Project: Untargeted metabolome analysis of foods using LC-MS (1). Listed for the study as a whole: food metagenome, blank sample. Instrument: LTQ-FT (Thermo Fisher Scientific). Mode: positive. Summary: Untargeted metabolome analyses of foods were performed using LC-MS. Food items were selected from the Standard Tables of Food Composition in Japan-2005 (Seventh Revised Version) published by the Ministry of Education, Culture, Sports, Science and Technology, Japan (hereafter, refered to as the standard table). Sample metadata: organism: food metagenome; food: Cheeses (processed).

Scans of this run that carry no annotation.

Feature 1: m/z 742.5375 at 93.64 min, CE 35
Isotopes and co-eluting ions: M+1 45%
MZ  norm. int.
601.507  100

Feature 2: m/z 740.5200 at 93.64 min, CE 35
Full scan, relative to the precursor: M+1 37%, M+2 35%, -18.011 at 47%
MZ  norm. int.
599.539  100

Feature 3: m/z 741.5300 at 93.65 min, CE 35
MZ  norm. int.
599.433  14
600.507  100
723.883  2

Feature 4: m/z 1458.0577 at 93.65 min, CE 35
MZ  norm. int.
573.540  9
576.283  26
599.589  23
600.643  39
601.587  29
602.304  14
630.492  3
714.364  29
715.205  20
716.790  40
717.563  20
740.427  100
741.581  61
743.203  43
769.731  4
824.246  9
965.122  4
1020.721  4
1037.045  4
1390.792  5

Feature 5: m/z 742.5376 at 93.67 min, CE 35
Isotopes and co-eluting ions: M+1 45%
MZ  norm. int.
601.489  100

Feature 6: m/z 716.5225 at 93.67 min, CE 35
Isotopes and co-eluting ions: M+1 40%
MZ  norm. int.
575.492  100

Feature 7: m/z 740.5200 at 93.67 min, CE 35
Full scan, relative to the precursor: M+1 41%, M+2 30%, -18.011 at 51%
MZ  norm. int.
599.541  100

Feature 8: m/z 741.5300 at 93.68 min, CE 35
MZ  norm. int.
336.319  2
469.392  6
549.443  4
599.553  23
600.623  100
643.602  3

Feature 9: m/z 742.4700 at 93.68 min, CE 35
MZ  norm. int.
601.506  100

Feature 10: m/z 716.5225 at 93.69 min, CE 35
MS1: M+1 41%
MZ  norm. int.
575.473  100

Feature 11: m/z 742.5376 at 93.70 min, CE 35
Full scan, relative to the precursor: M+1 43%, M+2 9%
MZ  norm. int.
601.652  16
602.654  47
603.578  100

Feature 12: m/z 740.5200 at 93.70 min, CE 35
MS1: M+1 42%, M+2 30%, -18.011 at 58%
MZ  norm. int.
599.555  100
